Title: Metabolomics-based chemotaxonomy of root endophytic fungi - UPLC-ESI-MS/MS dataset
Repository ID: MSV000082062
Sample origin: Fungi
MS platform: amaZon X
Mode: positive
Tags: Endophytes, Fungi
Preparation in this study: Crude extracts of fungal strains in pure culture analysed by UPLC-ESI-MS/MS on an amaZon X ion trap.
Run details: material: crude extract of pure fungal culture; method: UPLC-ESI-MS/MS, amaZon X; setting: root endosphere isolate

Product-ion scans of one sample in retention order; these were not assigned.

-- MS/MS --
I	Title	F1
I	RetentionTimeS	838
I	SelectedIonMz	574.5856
mz[259.284] = 15
mz[276.259] = 19
mz[277.279] = 12
mz[280.263] = 24
mz[376.289] = 9
mz[394.244] = 10
mz[538.526] = 62
mz[539.531] = 18
mz[556.467] = 100
mz[557.451] = 40

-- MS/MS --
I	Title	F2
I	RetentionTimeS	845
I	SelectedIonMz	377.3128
mz[157.157] = 10
mz[183.098] = 11
mz[251.142] = 48
mz[252.122] = 11
mz[253.103] = 29
mz[283.180] = 25
mz[293.186] = 100
mz[294.151] = 25
mz[297.200] = 16
mz[307.186] = 18

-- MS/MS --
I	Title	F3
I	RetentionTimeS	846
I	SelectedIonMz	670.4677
mz[326.200] = 70
mz[328.253] = 39
mz[410.172] = 100
mz[498.255] = 55
mz[499.239] = 39
mz[515.297] = 24
mz[534.283] = 26
mz[651.366] = 24
mz[652.286] = 64
mz[653.330] = 29

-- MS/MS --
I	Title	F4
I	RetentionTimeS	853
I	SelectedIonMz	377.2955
mz[157.103] = 17
mz[185.045] = 17
mz[195.088] = 20
mz[209.167] = 27
mz[249.137] = 21
mz[251.135] = 42
mz[253.195] = 33
mz[293.218] = 100
mz[297.239] = 16
mz[305.175] = 23

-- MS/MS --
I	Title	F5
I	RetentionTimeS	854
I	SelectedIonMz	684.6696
mz[392.178] = 3
mz[410.163] = 100
mz[411.142] = 22
mz[436.217] = 20
mz[437.230] = 6
mz[452.201] = 3
mz[566.150] = 2

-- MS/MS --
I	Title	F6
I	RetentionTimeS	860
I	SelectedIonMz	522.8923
mz[270.278] = 81
mz[271.295] = 18
mz[296.269] = 8
mz[298.345] = 100
mz[299.345] = 19
mz[377.225] = 3
mz[465.304] = 3
mz[485.189] = 2
mz[503.434] = 7
mz[506.203] = 4

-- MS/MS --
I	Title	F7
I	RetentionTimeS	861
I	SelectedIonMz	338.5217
mz[125.145] = 9
mz[135.073] = 14
mz[149.113] = 10
mz[163.104] = 12
mz[177.119] = 20
mz[205.231] = 9
mz[303.293] = 100
mz[304.310] = 21
mz[321.297] = 99
mz[322.297] = 31

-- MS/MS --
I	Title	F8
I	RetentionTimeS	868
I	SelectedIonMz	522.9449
mz[255.110] = 17
mz[270.295] = 63
mz[298.318] = 100
mz[299.359] = 27
mz[423.246] = 13
mz[464.191] = 15
mz[465.317] = 19
mz[488.119] = 18
mz[503.294] = 15
mz[506.219] = 24

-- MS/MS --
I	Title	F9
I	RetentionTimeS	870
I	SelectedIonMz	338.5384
mz[151.991] = 12
mz[163.084] = 30
mz[206.162] = 15
mz[233.122] = 18
mz[237.866] = 16
mz[251.085] = 12
mz[303.272] = 55
mz[320.242] = 13
mz[321.331] = 100
mz[322.255] = 43

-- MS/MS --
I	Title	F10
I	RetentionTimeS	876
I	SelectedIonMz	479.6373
mz[197.058] = 100
mz[198.082] = 9
mz[239.097] = 14
mz[240.125] = 13
mz[270.072] = 8
mz[353.084] = 7
mz[407.329] = 8
mz[453.369] = 7
mz[461.324] = 15
mz[470.803] = 6

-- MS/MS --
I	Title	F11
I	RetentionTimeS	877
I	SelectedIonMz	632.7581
mz[308.114] = 59
mz[339.317] = 72
mz[342.150] = 96
mz[461.264] = 100
mz[551.284] = 57
mz[586.309] = 91
mz[613.341] = 68
mz[614.367] = 94
mz[615.480] = 91
mz[617.312] = 81

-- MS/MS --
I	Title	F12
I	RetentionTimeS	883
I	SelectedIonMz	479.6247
mz[194.988] = 36
mz[197.084] = 100
mz[239.126] = 59
mz[247.075] = 31
mz[275.076] = 39
mz[369.335] = 32
mz[433.261] = 52
mz[435.191] = 62
mz[462.366] = 37
mz[463.348] = 63

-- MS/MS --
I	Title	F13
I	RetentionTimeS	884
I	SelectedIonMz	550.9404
mz[237.151] = 5
mz[296.318] = 8
mz[298.354] = 100
mz[299.302] = 18
mz[341.244] = 5
mz[357.184] = 5
mz[465.296] = 9
mz[505.292] = 9
mz[533.264] = 9
mz[535.360] = 79

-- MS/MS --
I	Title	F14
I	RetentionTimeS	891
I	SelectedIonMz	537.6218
mz[197.106] = 10
mz[213.090] = 8
mz[255.118] = 100
mz[256.107] = 16
mz[491.389] = 6

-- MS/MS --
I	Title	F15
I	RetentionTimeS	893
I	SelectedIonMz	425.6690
mz[229.022] = 18
mz[255.147] = 15
mz[303.100] = 19
mz[313.348] = 18
mz[365.129] = 15
mz[367.191] = 20
mz[398.241] = 15
mz[407.218] = 100
mz[407.333] = 18
mz[409.217] = 48

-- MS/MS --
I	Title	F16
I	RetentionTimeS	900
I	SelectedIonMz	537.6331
mz[197.075] = 12
mz[213.096] = 11
mz[255.114] = 100
mz[256.112] = 12
mz[363.421] = 2
mz[378.211] = 3
mz[395.337] = 3
mz[480.117] = 2
mz[491.137] = 2
mz[497.240] = 5

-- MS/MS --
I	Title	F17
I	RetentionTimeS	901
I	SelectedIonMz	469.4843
mz[200.960] = 52
mz[283.161] = 76
mz[301.195] = 55
mz[328.147] = 84
mz[339.052] = 81
mz[406.218] = 96
mz[450.271] = 100
mz[451.025] = 78
mz[451.283] = 91
mz[452.227] = 65

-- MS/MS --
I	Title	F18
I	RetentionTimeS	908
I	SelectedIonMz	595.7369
mz[213.078] = 5
mz[255.108] = 28
mz[256.067] = 5
mz[271.092] = 18
mz[272.182] = 2
mz[313.124] = 100
mz[314.181] = 17
mz[577.148] = 2

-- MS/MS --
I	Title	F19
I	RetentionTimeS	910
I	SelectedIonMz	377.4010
mz[157.094] = 20
mz[183.104] = 18
mz[211.126] = 18
mz[251.139] = 79
mz[252.117] = 22
mz[253.174] = 32
mz[283.219] = 23
mz[293.198] = 100
mz[294.169] = 21
mz[307.183] = 25

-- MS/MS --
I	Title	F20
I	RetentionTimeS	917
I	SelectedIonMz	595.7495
mz[213.047] = 3
mz[255.117] = 31
mz[256.152] = 3
mz[257.112] = 2
mz[271.100] = 22
mz[313.153] = 100
mz[314.185] = 16
mz[509.231] = 2
mz[537.283] = 3
mz[576.313] = 3

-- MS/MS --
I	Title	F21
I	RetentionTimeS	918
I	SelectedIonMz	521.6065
mz[239.128] = 56
mz[240.041] = 26
mz[405.084] = 18
mz[423.178] = 20
mz[439.294] = 17
mz[461.333] = 100
mz[462.402] = 31
mz[479.243] = 23
mz[502.368] = 22
mz[503.215] = 16

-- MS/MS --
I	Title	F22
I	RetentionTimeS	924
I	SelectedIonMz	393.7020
mz[199.109] = 12
mz[211.166] = 9
mz[227.089] = 6
mz[251.081] = 8
mz[267.188] = 20
mz[268.148] = 100
mz[269.128] = 53
mz[309.163] = 7
mz[335.247] = 19
mz[375.297] = 8

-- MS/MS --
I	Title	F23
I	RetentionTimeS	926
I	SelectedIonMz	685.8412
mz[224.106] = 10
mz[286.116] = 10
mz[311.163] = 9
mz[326.210] = 100
mz[327.186] = 28
mz[610.390] = 8
mz[640.354] = 19
mz[667.155] = 10
mz[667.386] = 26
mz[668.345] = 13

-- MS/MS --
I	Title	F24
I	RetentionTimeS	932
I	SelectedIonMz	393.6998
mz[134.158] = 9
mz[199.122] = 12
mz[211.102] = 10
mz[225.101] = 8
mz[267.145] = 31
mz[268.116] = 100
mz[269.128] = 45
mz[309.266] = 12
mz[323.148] = 7
mz[335.235] = 19

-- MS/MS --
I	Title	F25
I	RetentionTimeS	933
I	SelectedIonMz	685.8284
mz[326.133] = 90
mz[430.000] = 33
mz[430.179] = 32
mz[474.430] = 36
mz[505.116] = 38
mz[639.377] = 41
mz[641.390] = 33
mz[667.289] = 37
mz[668.292] = 33
mz[669.385] = 100

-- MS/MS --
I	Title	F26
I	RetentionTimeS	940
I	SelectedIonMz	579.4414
mz[297.124] = 44
mz[297.230] = 14
mz[333.174] = 42
mz[378.241] = 16
mz[461.252] = 13
mz[519.442] = 100
mz[520.291] = 14
mz[548.459] = 21
mz[560.430] = 23
mz[561.357] = 13

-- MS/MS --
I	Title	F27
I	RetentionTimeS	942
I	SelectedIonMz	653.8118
mz[271.161] = 9
mz[313.158] = 50
mz[314.099] = 10
mz[317.200] = 11
mz[329.264] = 22
mz[339.148] = 9
mz[371.167] = 100
mz[372.140] = 15
mz[610.284] = 9
mz[634.502] = 9

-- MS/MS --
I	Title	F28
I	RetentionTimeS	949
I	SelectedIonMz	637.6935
mz[295.176] = 12
mz[297.148] = 8
mz[313.118] = 9
mz[355.177] = 62
mz[519.350] = 23
mz[520.387] = 15
mz[535.310] = 8
mz[577.375] = 100
mz[578.367] = 47
mz[579.355] = 6

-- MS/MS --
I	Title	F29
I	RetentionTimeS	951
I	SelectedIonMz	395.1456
mz[251.157] = 37
mz[269.157] = 50
mz[293.213] = 33
mz[307.201] = 18
mz[311.205] = 100
mz[312.202] = 15
mz[325.219] = 19
mz[337.269] = 17
mz[377.285] = 94
mz[378.297] = 28

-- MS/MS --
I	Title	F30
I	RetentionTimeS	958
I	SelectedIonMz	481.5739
mz[239.095] = 4
mz[283.121] = 4
mz[325.190] = 26
mz[326.245] = 5
mz[355.214] = 100
mz[356.197] = 22
mz[435.224] = 4
mz[454.296] = 3
mz[464.393] = 3
mz[465.158] = 3

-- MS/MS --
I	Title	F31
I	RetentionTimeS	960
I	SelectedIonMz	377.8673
mz[157.117] = 29
mz[159.065] = 36
mz[197.147] = 29
mz[251.132] = 61
mz[253.131] = 100
mz[269.230] = 43
mz[283.235] = 39
mz[293.197] = 41
mz[295.143] = 39
mz[309.199] = 41

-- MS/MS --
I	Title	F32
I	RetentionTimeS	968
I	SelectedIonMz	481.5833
mz[238.742] = 19
mz[239.146] = 27
mz[240.151] = 17
mz[325.180] = 34
mz[355.179] = 100
mz[356.241] = 39
mz[364.665] = 17
mz[440.797] = 25
mz[465.087] = 20
mz[465.341] = 42

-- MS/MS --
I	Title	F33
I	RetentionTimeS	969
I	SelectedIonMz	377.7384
mz[171.078] = 67
mz[185.177] = 37
mz[199.132] = 40
mz[227.200] = 36
mz[251.099] = 57
mz[252.173] = 59
mz[279.209] = 36
mz[293.108] = 100
mz[294.188] = 35
mz[295.244] = 38

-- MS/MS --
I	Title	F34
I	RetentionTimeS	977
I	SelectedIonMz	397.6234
mz[125.054] = 41
mz[177.143] = 36
mz[239.108] = 35
mz[253.188] = 43
mz[255.145] = 59
mz[271.095] = 100
mz[273.155] = 42
mz[327.224] = 82
mz[379.249] = 86
mz[380.287] = 61

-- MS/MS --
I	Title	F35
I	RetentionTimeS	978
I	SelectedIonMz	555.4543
mz[327.160] = 15
mz[371.090] = 10
mz[371.261] = 14
mz[411.240] = 7
mz[428.428] = 7
mz[450.178] = 9
mz[461.274] = 19
mz[509.207] = 14
mz[519.378] = 100
mz[520.491] = 18

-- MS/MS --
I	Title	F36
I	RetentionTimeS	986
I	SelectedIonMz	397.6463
mz[124.867] = 70
mz[173.053] = 33
mz[198.998] = 64
mz[216.959] = 63
mz[271.089] = 33
mz[298.147] = 37
mz[313.278] = 100
mz[341.365] = 36
mz[379.283] = 68
mz[380.303] = 80

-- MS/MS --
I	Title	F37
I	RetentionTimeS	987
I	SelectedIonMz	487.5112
mz[305.140] = 28
mz[315.136] = 29
mz[319.140] = 13
mz[391.180] = 9
mz[414.462] = 12
mz[441.077] = 10
mz[445.242] = 100
mz[446.203] = 19
mz[447.316] = 26
mz[471.210] = 10

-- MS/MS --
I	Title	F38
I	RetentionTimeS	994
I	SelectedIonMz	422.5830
mz[134.050] = 42
mz[148.098] = 16
mz[195.075] = 11
mz[278.147] = 7
mz[296.215] = 15
mz[322.201] = 9
mz[336.256] = 100
mz[337.280] = 30
mz[350.221] = 7
mz[377.281] = 12

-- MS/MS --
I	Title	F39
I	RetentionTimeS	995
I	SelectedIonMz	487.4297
mz[304.976] = 38
mz[315.137] = 25
mz[359.148] = 9
mz[429.288] = 12
mz[439.741] = 14
mz[441.224] = 11
mz[445.257] = 100
mz[446.160] = 14
mz[447.122] = 12
mz[468.201] = 10

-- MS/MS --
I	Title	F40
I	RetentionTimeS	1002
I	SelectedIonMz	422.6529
mz[134.108] = 26
mz[148.111] = 14
mz[195.087] = 7
mz[296.172] = 7
mz[322.243] = 12
mz[336.251] = 100
mz[337.244] = 38
mz[338.282] = 7
mz[350.289] = 13
mz[377.230] = 5

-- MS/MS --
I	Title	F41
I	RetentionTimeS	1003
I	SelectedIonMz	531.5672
mz[345.150] = 30
mz[349.186] = 100
mz[368.116] = 25
mz[411.243] = 29
mz[427.209] = 35
mz[485.262] = 33
mz[487.237] = 53
mz[489.188] = 66
mz[513.512] = 24
mz[515.556] = 24

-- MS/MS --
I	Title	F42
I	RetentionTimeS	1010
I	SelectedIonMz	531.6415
mz[291.168] = 67
mz[349.022] = 63
mz[363.158] = 66
mz[374.209] = 76
mz[397.148] = 64
mz[402.334] = 57
mz[407.023] = 100
mz[499.178] = 79
mz[513.054] = 76
mz[515.122] = 75

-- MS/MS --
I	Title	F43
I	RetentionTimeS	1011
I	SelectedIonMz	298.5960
mz[280.241] = 100
mz[280.944] = 14

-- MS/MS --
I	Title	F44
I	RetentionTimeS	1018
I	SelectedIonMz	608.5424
mz[213.209] = 40
mz[268.959] = 46
mz[413.210] = 53
mz[442.304] = 56
mz[463.273] = 48
mz[519.554] = 51
mz[547.380] = 100
mz[550.116] = 45
mz[551.325] = 67
mz[565.991] = 44

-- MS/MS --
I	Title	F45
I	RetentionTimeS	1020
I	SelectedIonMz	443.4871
mz[261.040] = 100
mz[268.116] = 42
mz[271.039] = 72
mz[274.115] = 33
mz[309.272] = 38
mz[382.272] = 50
mz[385.228] = 56
mz[387.116] = 39
mz[399.214] = 68
mz[401.147] = 50

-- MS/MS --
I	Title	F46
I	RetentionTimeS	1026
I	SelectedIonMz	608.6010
mz[329.116] = 71
mz[355.082] = 55
mz[464.428] = 56
mz[519.455] = 61
mz[521.185] = 43
mz[549.459] = 69
mz[563.334] = 61
mz[564.309] = 71
mz[590.245] = 50
mz[592.303] = 100

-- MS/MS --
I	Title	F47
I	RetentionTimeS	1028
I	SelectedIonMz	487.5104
mz[305.138] = 26
mz[429.377] = 12
mz[441.305] = 16
mz[443.336] = 8
mz[445.245] = 100
mz[446.218] = 44
mz[447.193] = 9
mz[465.303] = 16
mz[466.178] = 9
mz[468.304] = 8

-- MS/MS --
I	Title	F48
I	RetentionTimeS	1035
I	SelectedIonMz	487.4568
mz[305.158] = 15
mz[306.148] = 18
mz[368.393] = 8
mz[397.194] = 9
mz[413.022] = 11
mz[441.186] = 22
mz[445.172] = 100
mz[459.272] = 7
mz[468.118] = 17
mz[471.185] = 13

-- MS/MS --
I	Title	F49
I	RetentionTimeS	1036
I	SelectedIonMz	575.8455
mz[265.129] = 60
mz[270.213] = 76
mz[349.116] = 63
mz[455.263] = 61
mz[503.272] = 39
mz[515.335] = 47
mz[530.258] = 100
mz[531.221] = 78
mz[560.210] = 43
mz[573.803] = 47

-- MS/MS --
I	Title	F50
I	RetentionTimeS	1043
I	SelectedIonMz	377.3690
mz[183.135] = 13
mz[209.091] = 11
mz[213.107] = 10
mz[251.115] = 45
mz[253.152] = 22
mz[283.207] = 19
mz[293.171] = 100
mz[294.134] = 18
mz[297.240] = 12
mz[307.172] = 21

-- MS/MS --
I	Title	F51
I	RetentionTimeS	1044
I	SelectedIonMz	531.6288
mz[208.991] = 86
mz[315.147] = 57
mz[331.229] = 35
mz[349.060] = 100
mz[349.219] = 51
mz[375.335] = 40
mz[376.100] = 82
mz[468.241] = 42
mz[485.244] = 96
mz[490.198] = 34

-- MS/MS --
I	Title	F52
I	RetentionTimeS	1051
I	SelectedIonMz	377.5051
mz[183.080] = 20
mz[195.055] = 31
mz[211.029] = 14
mz[213.074] = 31
mz[251.156] = 76
mz[253.149] = 24
mz[283.262] = 19
mz[293.153] = 100
mz[294.203] = 45
mz[335.211] = 26

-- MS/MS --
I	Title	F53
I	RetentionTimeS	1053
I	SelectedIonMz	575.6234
mz[185.022] = 55
mz[263.190] = 64
mz[405.234] = 54
mz[535.960] = 61
mz[546.375] = 72
mz[556.365] = 74
mz[557.211] = 56
mz[557.420] = 54
mz[558.309] = 100
mz[559.360] = 65

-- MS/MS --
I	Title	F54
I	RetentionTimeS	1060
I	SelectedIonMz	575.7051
mz[199.116] = 67
mz[245.131] = 61
mz[302.839] = 70
mz[319.180] = 100
mz[358.709] = 59
mz[455.172] = 92
mz[510.858] = 88
mz[557.469] = 65
mz[559.352] = 84
mz[569.683] = 74

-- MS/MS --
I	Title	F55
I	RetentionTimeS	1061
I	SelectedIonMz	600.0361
mz[246.147] = 70
mz[265.196] = 63
mz[340.304] = 53
mz[375.959] = 50
mz[491.501] = 63
mz[543.197] = 69
mz[555.129] = 100
mz[580.741] = 67
mz[581.249] = 57
mz[581.557] = 58

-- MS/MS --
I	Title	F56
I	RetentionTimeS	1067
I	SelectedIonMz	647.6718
mz[291.029] = 9
mz[329.151] = 12
mz[347.182] = 19
mz[385.185] = 36
mz[386.158] = 8
mz[441.269] = 100
mz[442.269] = 31
mz[535.285] = 7
mz[591.331] = 42
mz[592.334] = 19

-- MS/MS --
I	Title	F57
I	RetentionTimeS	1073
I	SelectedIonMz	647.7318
mz[235.013] = 10
mz[291.051] = 12
mz[329.147] = 17
mz[347.174] = 10
mz[385.192] = 35
mz[441.268] = 100
mz[442.281] = 25
mz[552.730] = 7
mz[591.329] = 47
mz[592.292] = 18

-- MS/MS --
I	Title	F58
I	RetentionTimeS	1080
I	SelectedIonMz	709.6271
mz[487.041] = 6
mz[639.251] = 7
mz[653.220] = 19
mz[655.274] = 15
mz[663.347] = 14
mz[664.231] = 12
mz[678.148] = 7
mz[693.297] = 100
mz[694.270] = 46
mz[695.251] = 58

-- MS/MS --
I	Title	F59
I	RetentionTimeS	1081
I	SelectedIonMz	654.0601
mz[554.767] = 55
mz[584.259] = 39
mz[593.221] = 36
mz[593.701] = 40
mz[640.723] = 100
mz[641.182] = 51
mz[641.556] = 45
mz[642.229] = 81
mz[644.106] = 45
mz[644.416] = 55

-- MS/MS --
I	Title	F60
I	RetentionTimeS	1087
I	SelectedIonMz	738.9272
mz[236.169] = 16
mz[456.342] = 100
mz[457.391] = 43
mz[474.340] = 51
mz[482.350] = 47
mz[483.324] = 17
mz[500.421] = 13
mz[558.456] = 43
mz[575.374] = 13
mz[576.422] = 16

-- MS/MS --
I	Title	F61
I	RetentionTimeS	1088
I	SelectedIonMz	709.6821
mz[360.658] = 9
mz[447.082] = 9
mz[588.232] = 11
mz[601.841] = 10
mz[653.242] = 19
mz[654.275] = 10
mz[663.259] = 13
mz[693.279] = 100
mz[694.265] = 30
mz[695.242] = 35

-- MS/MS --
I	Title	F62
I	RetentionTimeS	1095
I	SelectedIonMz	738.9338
mz[236.084] = 21
mz[456.281] = 100
mz[457.292] = 49
mz[458.344] = 28
mz[474.455] = 58
mz[475.298] = 26
mz[482.399] = 78
mz[558.402] = 36
mz[558.609] = 25
mz[559.302] = 19

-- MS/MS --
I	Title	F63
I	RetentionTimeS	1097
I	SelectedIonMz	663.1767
mz[336.127] = 42
mz[496.280] = 78
mz[543.271] = 96
mz[543.481] = 72
mz[551.321] = 96
mz[602.063] = 44
mz[607.276] = 100
mz[609.429] = 43
mz[620.297] = 45
mz[647.415] = 58

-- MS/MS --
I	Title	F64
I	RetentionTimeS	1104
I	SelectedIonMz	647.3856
mz[290.935] = 11
mz[329.181] = 26
mz[367.096] = 14
mz[385.162] = 30
mz[425.678] = 10
mz[441.207] = 100
mz[442.277] = 25
mz[475.306] = 21
mz[592.351] = 36
mz[592.718] = 12

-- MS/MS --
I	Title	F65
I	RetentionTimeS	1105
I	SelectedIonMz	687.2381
mz[287.147] = 68
mz[456.273] = 64
mz[566.335] = 93
mz[605.236] = 100
mz[609.303] = 65
mz[624.462] = 65
mz[642.147] = 68
mz[643.195] = 66
mz[668.182] = 94
mz[668.664] = 91

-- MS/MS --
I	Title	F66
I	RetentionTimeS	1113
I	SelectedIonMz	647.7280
mz[329.112] = 26
mz[347.175] = 24
mz[385.174] = 45
mz[386.070] = 22
mz[441.207] = 100
mz[442.296] = 20
mz[566.252] = 21
mz[592.033] = 26
mz[592.232] = 17
mz[629.308] = 40

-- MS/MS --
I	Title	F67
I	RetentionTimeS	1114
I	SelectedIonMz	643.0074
mz[531.272] = 68
mz[561.416] = 62
mz[570.772] = 95
mz[577.262] = 81
mz[587.336] = 68
mz[588.964] = 77
mz[589.835] = 86
mz[599.245] = 68
mz[623.335] = 100
mz[632.570] = 72

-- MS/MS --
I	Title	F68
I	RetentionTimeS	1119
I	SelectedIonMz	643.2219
mz[302.023] = 56
mz[472.249] = 65
mz[526.147] = 48
mz[542.190] = 80
mz[542.730] = 68
mz[587.147] = 56
mz[596.619] = 43
mz[608.116] = 46
mz[630.022] = 100
mz[641.219] = 90

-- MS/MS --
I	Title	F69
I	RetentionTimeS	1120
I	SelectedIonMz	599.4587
mz[458.366] = 52
mz[465.116] = 52
mz[550.806] = 51
mz[554.460] = 50
mz[557.034] = 63
mz[560.209] = 100
mz[562.960] = 61
mz[571.881] = 79
mz[572.869] = 64
mz[597.459] = 59

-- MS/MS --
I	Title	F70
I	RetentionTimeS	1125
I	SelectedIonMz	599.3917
mz[212.803] = 36
mz[515.490] = 62
mz[517.210] = 38
mz[524.115] = 51
mz[526.183] = 45
mz[551.617] = 52
mz[560.742] = 55
mz[564.741] = 100
mz[578.206] = 72
mz[584.397] = 53

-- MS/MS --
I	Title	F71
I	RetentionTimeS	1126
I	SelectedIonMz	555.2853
mz[283.022] = 78
mz[456.061] = 82
mz[512.178] = 100
mz[520.459] = 94
mz[520.960] = 86
mz[525.140] = 80
mz[525.835] = 88
mz[529.022] = 81
mz[535.711] = 78
mz[537.556] = 77

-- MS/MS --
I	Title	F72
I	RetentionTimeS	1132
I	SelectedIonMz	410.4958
mz[190.144] = 47
mz[213.084] = 37
mz[283.128] = 100
mz[284.081] = 48
mz[285.210] = 26
mz[287.848] = 21
mz[289.211] = 18
mz[369.803] = 25
mz[383.241] = 37
mz[393.173] = 38

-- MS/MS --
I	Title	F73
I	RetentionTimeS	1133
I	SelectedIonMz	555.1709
mz[327.090] = 100
mz[421.996] = 53
mz[456.928] = 45
mz[472.118] = 69
mz[477.991] = 51
mz[481.241] = 50
mz[493.225] = 67
mz[537.992] = 51
mz[541.866] = 36
mz[551.460] = 50

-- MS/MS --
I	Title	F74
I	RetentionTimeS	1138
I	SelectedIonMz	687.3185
mz[463.272] = 81
mz[465.306] = 65
mz[557.023] = 99
mz[600.085] = 82
mz[649.460] = 82
mz[652.123] = 82
mz[668.126] = 79
mz[668.371] = 100
mz[669.835] = 63
mz[677.114] = 85

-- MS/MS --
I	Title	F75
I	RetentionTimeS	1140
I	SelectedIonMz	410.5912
mz[119.105] = 19
mz[162.021] = 39
mz[190.070] = 79
mz[257.875] = 24
mz[283.121] = 100
mz[295.148] = 23
mz[338.116] = 29
mz[351.043] = 18
mz[351.803] = 23
mz[354.741] = 20

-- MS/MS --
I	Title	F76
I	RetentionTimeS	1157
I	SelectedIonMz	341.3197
mz[107.102] = 40
mz[109.130] = 99
mz[111.121] = 71
mz[116.053] = 54
mz[210.178] = 41
mz[215.083] = 34
mz[247.270] = 16
mz[265.210] = 100
mz[299.803] = 28
mz[323.210] = 34
